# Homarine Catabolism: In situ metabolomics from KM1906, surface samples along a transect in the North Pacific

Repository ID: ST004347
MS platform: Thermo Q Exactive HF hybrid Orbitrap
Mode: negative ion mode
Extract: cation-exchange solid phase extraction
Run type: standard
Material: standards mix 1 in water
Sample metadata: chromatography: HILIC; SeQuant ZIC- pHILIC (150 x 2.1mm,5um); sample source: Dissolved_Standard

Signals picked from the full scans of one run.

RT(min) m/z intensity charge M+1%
13.67 233.924 9.2e4 - -
13.67 198.968 8.2e4 - -
13.67 406.903 6.9e4 - -
13.69 118.040 1.1e5 - -
13.69 124.051 9.4e4 - -
13.69 121.051 8.9e4 - -
13.69 157.051 8.9e4 - -
13.69 159.067 8.8e4 - -
13.69 131.035 8.2e4 - -
13.69 198.954 7.0e4 - -
13.69 129.055 6.7e4 - -
13.69 162.067 4.2e4 - -
13.71 310.903 1.7e5 - -
13.71 234.921 8.6e4 - -
13.71 95.024 6.7e4 - -
13.71 107.024 5.8e4 - -
13.72 154.062 6.1e4 - -
13.72 239.017 6.1e4 - -
13.72 215.083 4.9e4 - -
13.72 186.078 4.4e4 - -
13.74 77.968 7.0e4 - -
13.74 227.028 6.2e4 - -
13.74 439.044 5.9e4 - -
13.75 94.992 1.1e5 - -
13.75 235.122 6.8e4 - -
13.75 137.940 6.5e4 - -
13.75 87.008 5.1e4 - -
13.75 249.970 5.1e4 - -
13.77 111.055 1.0e5 - -
13.79 334.897 6.5e4 - -
13.79 61.027 5.6e4 - -
13.79 146.024 4.2e4 - -
13.80 212.134 9.0e4 - -
13.80 157.011 6.3e4 - -
13.83 398.874 5.2e4 - -
13.86 212.954 1.2e5 - -
13.86 298.914 1.1e5 - -
13.88 160.961 1.2e5 - -
13.90 105.045 1.4e5 - -
13.90 177.078 6.8e4 - -
13.90 281.005 5.4e4 - -
13.91 92.024 2.5e5 - -
13.91 65.013 2.5e5 - -
13.91 145.051 2.5e5 - -
13.91 136.051 2.3e5 - -
13.91 123.055 2.2e5 - -
13.91 163.062 1.9e5 - -
13.91 134.035 1.8e5 - -
13.91 122.035 1.7e5 - -
13.91 150.067 1.7e5 - -
13.91 107.024 1.3e5 - -
13.91 95.024 1.3e5 - -
13.91 159.067 1.3e5 - -
13.91 157.051 1.2e5 - -
13.91 118.040 1.2e5 - -
13.91 131.035 1.2e5 - -
13.91 133.051 1.1e5 - -
13.91 99.019 1.1e5 - -
13.91 111.055 9.2e4 - -
13.91 171.067 9.0e4 - -
13.91 138.066 8.8e4 - -
13.91 186.078 8.8e4 - -
13.91 149.046 8.6e4 - -
13.91 140.965 7.2e4 - -
13.91 93.008 7.2e4 - -
13.91 102.055 6.8e4 - -
13.91 90.009 6.5e4 - -
13.91 300.904 6.2e4 - -
13.91 96.008 6.1e4 - -
13.93 337.000 8.0e4 - -
13.94 146.097 8.2e4 - -
13.94 293.176 5.0e4 - -
13.94 91.980 4.1e4 - -
13.96 130.040 8.9e4 - -
13.96 138.019 5.7e4 - -
13.98 93.034 2.6e5 - -
13.98 212.017 1.4e5 - -
13.98 123.972 5.1e4 - -
13.99 212.132 1.5e5 - -
13.99 227.058 7.4e4 - -
13.99 93.019 7.2e4 - -
14.01 235.953 2.1e5 - -
14.01 370.979 7.8e4 - -
14.01 135.035 7.1e4 - -
14.01 112.998 6.9e4 - -
14.02 262.926 8.2e4 - -
14.04 226.942 1.6e5 - -
14.04 74.024 9.0e4 - -
14.05 78.958 2.7e5 - -
14.05 262.963 1.2e5 - -
14.05 283.630 7.6e4 - -
14.07 105.018 9.1e4 - -
14.07 95.975 8.4e4 - -
14.08 228.949 2.7e5 - -
14.08 272.884 7.8e4 - -
14.08 235.122 5.8e4 - -
14.10 185.989 9.0e4 - -
14.10 180.958 6.8e4 - -
14.10 97.040 5.9e4 - -
14.11 268.942 1.3e5 - -
14.11 107.043 1.0e5 - -
14.11 130.040 8.3e4 - -
14.11 284.945 8.1e4 - -
14.11 195.906 6.0e4 - -
14.13 320.896 6.0e4 - -
14.13 150.937 4.3e4 - -
14.15 227.020 1.1e5 - -
14.15 334.914 6.3e4 - -
14.16 110.035 7.0e4 - -
14.18 313.931 1.3e5 - -
14.18 61.036 1.1e5 - -
14.18 199.170 9.3e4 - -
14.18 358.881 7.4e4 - -
14.18 211.787 6.2e4 - -
14.19 216.934 9.3e4 - -
14.19 140.977 5.8e4 - -
14.21 150.962 1.1e5 - -
14.21 276.932 8.4e4 - -
14.21 78.966 5.1e4 - -
14.21 124.061 4.4e4 - -
14.22 110.969 1.2e5 - -
14.24 211.913 2.3e5 - -
14.24 74.993 8.2e4 - -
14.24 237.125 7.8e4 - -
14.25 210.972 2.2e5 - -
14.25 115.039 1.1e5 - -
14.25 117.928 7.1e4 - -
14.25 102.055 6.2e4 - -
14.27 61.115 1.9e5 - -
14.27 90.991 6.9e4 - -
14.27 122.035 6.7e4 - -
14.27 89.023 6.2e4 - -
14.27 204.913 5.8e4 - -
14.27 140.965 5.8e4 - -
14.29 289.950 6.2e4 - -
14.30 130.040 2.1e5 - -
14.30 148.051 1.8e5 - -
14.30 120.056 1.8e5 - -
14.30 105.045 1.8e5 - -
14.30 118.040 1.7e5 - -
14.30 340.931 1.7e5 - -
14.30 171.067 1.6e5 - -
14.30 121.051 1.5e5 - -
14.30 200.965 1.5e5 - -
14.30 287.954 1.3e5 - -
14.30 175.062 1.1e5 - -
14.30 123.055 1.1e5 - -
14.30 159.067 1.0e5 - -
14.30 93.008 8.9e4 - -
14.30 184.967 7.7e4 - -
14.30 121.040 7.2e4 - -
14.32 88.003 5.1e4 - -
14.33 68.013 1.5e5 - -
14.33 208.937 1.1e5 - -
14.33 94.992 1.1e5 - -
14.33 270.940 9.9e4 - -
14.33 82.029 7.3e4 - -
14.33 63.961 7.1e4 - -
14.33 111.055 6.5e4 - -
14.35 366.927 1.1e5 - -
14.35 256.237 1.0e5 - -
14.35 258.894 8.0e4 - -
14.38 82.040 7.8e4 - -
14.38 120.937 6.8e4 - -
14.38 138.066 4.9e4 - -
14.41 152.917 1.2e5 - -
14.43 61.018 2.5e5 - -
14.43 138.970 1.9e5 - -
14.43 256.971 1.8e5 - -
14.43 358.841 1.1e5 - -
14.43 150.067 9.2e4 - -
14.43 61.036 8.5e4 - -
14.43 89.023 6.1e4 - -
14.43 214.930 5.7e4 - -
14.44 336.859 1.9e5 - -
14.44 211.787 5.5e4 - -
14.46 87.008 9.4e4 - -
14.46 212.241 9.2e4 - -
14.46 228.949 7.4e4 - -
14.46 74.993 7.1e4 - -
14.46 129.055 6.7e4 - -
14.48 286.925 1.5e5 - -
14.48 218.905 9.7e4 - -
14.48 406.874 6.8e4 - -
14.49 97.958 8.7e4 - -
14.49 146.024 4.9e4 - -
14.51 176.926 1.5e5 - -
14.51 394.925 1.3e5 - -
14.51 266.901 8.5e4 - -
14.51 138.019 7.5e4 - -
14.51 198.908 5.6e4 - -
14.51 272.922 5.5e4 - -
14.52 158.934 3.0e5 - -
14.52 226.942 2.4e5 - -
14.52 148.964 2.2e5 - -
14.52 322.930 2.0e5 - -
14.52 308.907 1.5e5 - -
14.52 252.915 1.2e5 - -
14.52 95.951 6.3e4 - -
14.52 418.918 5.7e4 - -
14.52 123.990 4.6e4 - -
14.54 211.912 2.2e5 - -
14.54 224.906 1.9e5 - -
14.54 156.936 1.5e5 - -
14.54 348.903 1.2e5 - -
14.54 98.963 1.1e5 - -
14.54 117.928 8.2e4 - -
14.54 102.055 6.9e4 - -
14.54 374.900 6.5e4 - -
14.56 238.891 2.5e5 - -
14.56 260.874 2.1e5 - -
14.56 188.957 1.3e5 - -
14.56 146.097 7.5e4 - -
14.57 236.912 1.7e5 - -
14.57 272.884 8.5e4 - -
14.57 227.021 7.7e4 - -
14.57 340.941 7.2e4 - -
14.57 165.019 6.9e4 - -
14.57 330.889 6.9e4 - -
14.60 274.897 8.3e4 - -
14.60 215.083 5.9e4 - -
14.62 82.040 9.4e4 - -
14.62 227.058 9.3e4 - -
14.63 406.902 5.3e4 - -
14.65 314.889 1.1e5 - -
14.65 111.055 7.7e4 - -
14.66 157.011 7.5e4 - -
14.68 192.910 9.7e4 - -
14.68 228.949 7.5e4 - -
14.68 78.966 5.6e4 - -
14.70 175.013 2.2e5 - -
14.70 86.032 1.5e5 - -
14.70 120.056 1.3e5 - -
14.70 74.993 8.0e4 - -
14.70 107.024 8.0e4 - -
14.70 134.046 5.6e4 - -
14.73 68.013 1.8e5 - -
14.73 134.035 1.6e5 - -
14.73 123.055 1.5e5 - -
14.73 95.024 1.0e5 - -
14.73 122.035 9.6e4 - -
14.73 124.051 9.2e4 - -
14.73 283.630 7.3e4 - -
14.73 310.902 5.5e4 - -
14.73 124.032 4.8e4 - -
14.76 194.991 1.2e5 - -
14.76 91.980 4.7e4 - -
14.78 87.044 2.3e5 - -
14.78 212.236 1.8e5 - -
14.78 249.970 5.3e4 - -
14.79 212.017 1.3e5 - -
14.79 216.973 9.4e4 - -
14.81 96.984 8.7e4 - -
14.82 148.051 2.3e5 - -
14.84 88.003 4.2e4 - -
14.85 118.040 9.2e4 - -
14.85 157.051 8.9e4 - -
14.85 314.888 6.2e4 - -
14.87 61.036 1.0e5 - -
14.88 498.831 4.7e4 - -
14.88 78.966 4.4e4 - -
14.90 131.035 1.3e5 - -
14.90 171.138 5.9e4 - -
14.90 328.926 4.5e4 - -
14.93 334.897 7.8e4 - -
14.93 89.023 7.2e4 - -
14.95 420.855 6.0e4 - -
14.95 71.013 6.0e4 - -
14.95 328.879 5.3e4 - -
14.95 436.858 5.3e4 - -
14.97 122.967 2.7e5 - -
14.97 134.046 6.4e4 - -
14.97 300.904 6.4e4 - -
14.98 292.892 8.3e4 - -
15.00 212.240 7.0e4 - -
15.00 115.003 4.8e4 - -
15.01 313.931 8.9e4 - -
15.03 146.097 7.8e4 - -
15.04 310.902 1.3e5 - -
15.04 102.055 6.5e4 - -
15.04 215.083 6.3e4 - -
15.06 61.017 2.3e5 - -
15.06 61.115 2.0e5 - -
15.06 436.858 7.8e4 - -
15.07 246.930 8.2e4 - -
15.07 406.903 6.7e4 - -
15.09 233.924 6.9e4 - -
15.09 140.965 5.1e4 - -
15.09 140.977 4.9e4 - -
15.12 124.051 9.9e4 - -
15.12 283.630 6.9e4 - -
15.12 93.017 5.2e4 - -
15.12 96.008 4.7e4 - -
15.14 95.975 6.0e4 - -
15.17 71.013 5.6e4 - -
15.17 392.864 4.5e4 - -
15.19 68.013 2.6e5 - -
15.19 92.024 2.2e5 - -
15.19 136.051 1.9e5 - -
15.19 81.045 1.4e5 - -
15.19 134.035 1.2e5 - -
15.19 107.024 1.2e5 - -
15.19 131.035 1.2e5 - -
15.19 82.040 9.2e4 - -
15.19 138.066 8.9e4 - -
15.19 157.051 8.9e4 - -
15.19 204.913 7.5e4 - -
15.19 115.003 5.9e4 - -
15.20 171.139 5.9e4 - -
15.22 135.944 2.1e5 - -
15.22 63.961 5.6e4 - -
15.23 227.016 1.0e5 - -
15.23 398.874 8.0e4 - -
15.23 274.977 7.2e4 - -
15.23 146.024 6.8e4 - -
15.23 82.960 4.6e4 - -
15.25 380.863 5.9e4 - -
15.25 246.930 4.8e4 - -
15.26 212.018 1.3e5 - -
15.26 155.946 6.6e4 - -
15.26 146.097 6.2e4 - -
15.26 165.019 6.2e4 - -
15.28 65.013 2.5e5 - -
15.28 213.002 2.4e5 - -
15.28 61.036 7.2e4 - -
15.28 206.967 3.5e4 - -
15.30 154.998 1.1e5 - -
15.30 138.019 8.7e4 - -
15.30 74.993 6.3e4 - -
15.31 234.983 1.7e5 - -
15.33 61.001 2.8e5 - -
15.33 117.018 1.7e5 - -
15.33 249.970 6.7e4 - -
15.33 406.903 5.8e4 - -
15.34 212.240 1.2e5 - -
15.34 294.994 1.1e5 - -
15.34 212.134 1.0e5 - -
15.34 200.986 5.8e4 - -
15.34 360.888 5.8e4 - -
15.36 123.055 1.5e5 - -
15.36 107.024 1.0e5 - -
15.38 240.871 7.0e4 - -
15.38 150.937 6.6e4 - -
15.42 140.965 8.3e4 - -
15.42 238.870 7.5e4 - -
15.42 133.013 7.1e4 - -
15.44 358.881 1.2e5 - -
15.44 114.019 5.8e4 - -
15.47 137.940 1.0e5 - -
15.47 235.122 6.4e4 - -
15.48 82.029 1.3e5 - -
15.48 328.926 7.8e4 - -
15.48 89.023 5.3e4 - -
15.48 94.029 4.2e4 - -
15.50 82.040 1.0e5 - -
15.50 111.019 8.1e4 - -
15.50 313.931 6.9e4 - -
15.50 334.897 6.9e4 - -
15.50 458.839 4.9e4 - -
15.55 246.930 5.8e4 - -
15.58 130.040 3.0e5 - -
15.58 120.056 2.9e5 - -
15.58 134.035 2.8e5 - -
15.58 105.045 2.7e5 - -
15.58 92.024 2.5e5 - -
15.58 136.051 2.4e5 - -
15.58 118.040 2.4e5 - -
15.58 212.235 2.2e5 - -
15.58 258.921 2.1e5 - -
15.58 159.067 1.9e5 - -
15.58 150.067 1.8e5 - -
15.58 93.008 1.5e5 - -
15.58 90.009 1.4e5 - -
15.58 138.019 6.5e4 - -
15.58 436.858 6.1e4 - -
15.58 165.041 5.3e4 - -
15.59 336.899 1.6e5 - -
15.59 63.961 5.0e4 - -
15.59 124.046 5.0e4 - -
15.61 61.003 9.8e4 - -
15.61 129.055 6.5e4 - -
15.61 150.937 5.2e4 - -
15.63 178.903 6.1e4 - -
15.63 290.894 5.3e4 - -
15.66 420.855 8.2e4 - -
15.66 227.015 7.6e4 - -
15.71 184.938 6.0e4 - -
15.71 77.968 4.9e4 - -
15.72 85.028 2.4e5 - -
15.72 103.998 8.9e4 - -
15.72 204.913 8.0e4 - -
15.72 157.011 7.4e4 - -
15.72 61.970 6.1e4 - -
15.74 298.914 1.9e5 - -
15.74 212.019 1.2e5 - -
15.74 334.897 7.2e4 - -
15.74 112.985 7.0e4 - -
15.75 146.097 6.5e4 - -
15.75 61.027 6.0e4 - -
15.75 146.024 5.9e4 - -
